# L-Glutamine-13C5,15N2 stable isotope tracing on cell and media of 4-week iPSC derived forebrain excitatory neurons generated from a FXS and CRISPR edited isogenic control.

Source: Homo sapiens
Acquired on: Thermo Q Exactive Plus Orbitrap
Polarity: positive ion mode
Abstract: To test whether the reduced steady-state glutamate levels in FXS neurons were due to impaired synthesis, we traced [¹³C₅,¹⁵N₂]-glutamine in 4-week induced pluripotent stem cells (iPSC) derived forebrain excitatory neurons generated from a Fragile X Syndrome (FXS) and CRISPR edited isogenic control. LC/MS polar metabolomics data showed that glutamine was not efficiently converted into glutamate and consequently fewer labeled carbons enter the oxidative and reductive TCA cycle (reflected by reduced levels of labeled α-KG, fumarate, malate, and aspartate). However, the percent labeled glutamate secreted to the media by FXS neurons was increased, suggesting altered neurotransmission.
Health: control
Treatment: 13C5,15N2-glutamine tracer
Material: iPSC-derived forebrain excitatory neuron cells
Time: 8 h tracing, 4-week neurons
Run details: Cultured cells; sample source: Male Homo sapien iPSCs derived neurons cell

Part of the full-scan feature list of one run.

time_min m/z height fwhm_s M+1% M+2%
10.63 263.160 4.8e4 12 - -
10.63 85.040 4.0e4 78 - -
10.63 87.045 3.5e4 7 - -
10.68 451.097 6.7e4 6 - -
10.68 91.095 4.7e4 55 - -
10.68 98.080 3.7e4 12 - -
10.68 205.947 3.7e4 9 - -
10.73 142.939 5.9e5 19 - -
10.73 202.997 2.7e5 19 - -
10.73 405.913 1.2e5 12 - -
10.73 268.177 1.1e5 22 - -
10.73 140.038 9.5e4 23 - -
10.73 218.975 7.2e4 16 - -
10.73 298.130 5.4e4 13 - -
10.73 153.091 4.9e4 42 - -
10.73 177.091 4.9e4 22 - -
10.73 135.067 4.3e4 46 - -
10.75 183.965 3.1e5 17 - -
10.75 285.964 2.2e5 14 - -
10.75 301.938 5.4e4 10 - -
10.75 286.238 4.6e4 36 - -
10.75 358.234 4.5e4 23 - -
10.75 257.932 4.4e4 7 - -
10.75 338.924 4.4e4 12 - -
10.75 245.025 3.2e4 9 - -
10.75 200.201 3.1e4 10 - -
10.78 166.015 2.4e5 14 - -
10.78 309.040 1.2e5 12 - -
10.78 164.128 1.1e5 22 - -
10.78 158.913 9.1e4 20 - -
10.78 401.869 7.9e4 12 - -
10.78 527.084 7.9e4 12 - -
10.78 220.916 5.1e4 14 - -
10.78 246.021 5.0e4 13 - -
10.78 164.107 4.4e4 9 - -
10.78 503.868 4.2e4 9 - -
10.78 264.884 4.1e4 12 - -
10.78 195.088 3.8e4 7 - -
10.78 284.961 3.5e4 12 - -
10.78 286.958 3.4e4 17 - -
10.80 316.140 6.3e5 16 7 -
10.80 189.091 1.1e5 12 - -
10.80 276.965 9.9e4 12 - -
10.80 382.837 9.5e4 14 - -
10.80 428.989 7.4e4 12 - -
10.80 212.085 6.8e4 20 - -
10.80 213.094 5.7e4 13 - -
10.80 470.881 4.9e4 7 - -
10.80 391.958 4.7e4 6 - -
10.80 383.218 4.7e4 14 - -
10.80 183.113 3.9e4 16 - -
10.80 181.988 3.8e4 7 - -
10.80 220.082 3.2e4 9 - -
10.80 610.184 2.8e4 13 - -
10.83 260.001 1.2e5 19 - -
10.83 322.947 9.5e4 14 - -
10.83 549.066 7.9e4 14 - -
10.83 429.115 7.8e4 19 - -
10.83 396.914 6.8e4 9 - -
10.83 294.155 6.7e4 28 - -
10.83 424.945 5.3e4 10 - -
10.83 317.991 4.2e4 10 - -
10.83 228.171 4.0e4 45 - -
10.83 186.149 3.9e4 30 - -
10.83 195.113 3.5e4 10 - -
10.83 433.204 2.8e4 12 - -
10.85 223.119 4.7e5 25 - -
10.85 262.888 4.0e5 16 - -
10.85 244.024 2.8e5 19 - -
10.85 353.155 1.5e5 36 - -
10.85 278.862 1.2e5 14 - -
10.85 281.920 7.8e4 14 - -
10.85 257.153 7.7e4 12 - -
10.85 97.065 4.6e4 55 - -
10.85 313.176 4.4e4 45 - -
10.85 200.165 4.3e4 20 - -
10.85 269.170 4.3e4 12 - -
10.85 212.165 3.8e4 26 - -
10.85 228.123 3.5e4 22 - -
10.85 187.144 2.7e4 7 - -
10.87 335.145 1.4e5 35 - -
10.87 388.181 8.9e4 23 - -
10.87 282.118 6.2e4 16 - -
10.87 280.139 4.9e4 14 - -
10.87 198.088 4.5e4 25 - -
10.87 166.123 4.3e4 41 - -
10.87 429.279 3.7e4 19 - -
10.87 345.087 3.5e4 9 - -
10.90 224.979 2.5e5 20 - -
10.90 284.870 1.0e5 7 - -
10.90 240.957 7.0e4 20 - -
10.90 451.097 6.2e4 12 - -
10.90 303.902 5.5e4 14 - -
10.90 279.102 4.9e4 28 - -
10.90 208.170 4.6e4 35 - -
10.90 172.146 4.2e4 13 - -
10.90 429.102 3.9e4 6 - -
10.90 285.200 3.9e4 19 - -
10.90 235.181 3.4e4 29 - -
10.92 164.921 4.4e5 10 - -
10.92 223.945 1.3e5 10 - -
10.92 204.913 9.5e4 7 - -
10.92 180.895 9.2e4 13 - -
10.92 280.169 8.9e4 12 - -
10.92 182.024 3.7e4 17 - -
10.92 150.078 2.9e4 12 - -
10.95 222.911 7.1e4 10 - -
10.95 520.254 5.8e4 6 - -
10.95 225.123 5.4e4 57 - -
10.95 267.108 4.3e4 13 - -
10.95 149.096 3.8e4 29 - -
10.95 192.175 3.7e4 12 - -
10.95 107.071 3.6e4 28 - -
10.95 189.114 3.4e4 17 - -
10.95 133.076 3.3e4 35 - -
10.95 176.092 3.2e4 7 - -
10.95 133.086 2.8e4 14 - -
10.97 178.059 8.4e4 57 - -
10.97 113.091 3.2e4 10 - -
10.99 353.129 2.0e5 23 - -
10.99 347.122 1.0e5 19 - -
10.99 309.147 3.9e4 12 - -
10.99 167.090 3.8e4 30 - -
10.99 161.082 3.5e4 23 - -
10.99 71.061 2.8e4 9 - -
11.02 263.085 6.6e4 17 - -
11.02 177.113 4.0e4 12 - -
11.02 180.113 3.6e4 15 - -
11.02 226.180 3.2e4 12 - -
11.04 260.072 8.2e4 46 - -
11.04 285.080 4.5e4 19 - -
11.04 71.069 4.5e4 36 - -
11.04 183.975 4.4e4 38 - -
11.04 290.269 4.1e4 45 - -
11.04 200.165 3.6e4 13 - -
11.07 250.051 2.4e5 55 - -
11.07 220.925 8.2e4 81 - -
11.07 393.109 5.0e4 16 - -
11.07 158.986 3.3e4 10 - -
11.09 192.102 4.4e4 12 - -
11.09 249.145 4.3e4 12 - -
11.09 177.123 3.7e4 10 - -
11.09 272.186 3.6e4 41 - -
11.12 87.092 7.3e5 20 - -
11.12 365.105 1.9e5 64 - -
11.12 186.124 4.7e4 35 - -
11.12 309.227 4.4e4 51 - -
11.12 150.027 4.3e4 23 - -
11.12 150.066 4.2e4 32 - -
11.12 116.082 3.1e4 13 - -
11.12 98.080 2.9e4 7 - -
11.14 167.154 4.9e4 99 - -
11.14 170.129 3.5e4 9 - -
11.14 389.345 3.4e4 23 - -
11.16 139.018 6.7e5 38 - -
11.16 175.122 4.2e4 30 - -
11.16 365.207 4.1e4 36 - -
11.16 113.060 4.1e4 16 - -
11.16 184.108 3.6e4 25 - -
11.16 212.165 3.1e4 7 - -
11.19 221.075 3.8e4 26 - -
11.19 168.123 3.6e4 13 - -
11.19 123.081 3.1e4 12 - -
11.21 142.948 1.5e5 78 - -
11.21 75.058 4.8e4 38 - -
11.21 142.061 3.8e4 32 - -
11.21 182.081 3.7e4 7 - -
11.21 218.896 3.5e4 28 - -
11.24 199.015 4.6e4 17 - -
11.24 266.080 4.3e4 13 - -
11.24 213.094 4.2e4 35 - -
11.24 313.176 4.0e4 10 - -
11.24 123.075 3.5e4 25 - -
11.24 172.146 3.5e4 10 - -
11.24 191.077 3.1e4 19 - -
11.26 137.107 6.9e4 94 - -
11.26 186.912 5.2e4 61 - -
11.26 209.154 4.4e4 12 - -
11.26 383.217 3.5e4 15 - -
11.29 313.016 5.2e4 7 - -
11.29 258.243 3.3e4 15 - -
11.29 314.269 3.3e4 15 - -
11.31 180.904 4.5e4 23 - -
11.31 186.149 3.6e4 10 - -
11.31 187.945 3.6e4 29 - -
11.31 176.092 3.4e4 10 - -
11.31 200.237 2.9e4 12 - -
11.31 123.117 2.8e4 10 - -
11.33 164.930 1.5e5 77 - -
11.33 274.910 5.7e4 67 - -
11.33 189.160 5.2e4 16 - -
11.33 96.958 4.7e4 13 - -
11.33 582.273 4.3e4 54 - -
11.33 274.057 3.9e4 22 - -
11.33 234.149 3.3e4 31 - -
11.36 203.007 1.1e5 75 - -
11.36 163.033 8.7e4 84 - -
11.36 136.950 7.9e4 87 - -
11.36 223.955 7.6e4 72 - -
11.36 135.117 4.5e4 15 - -
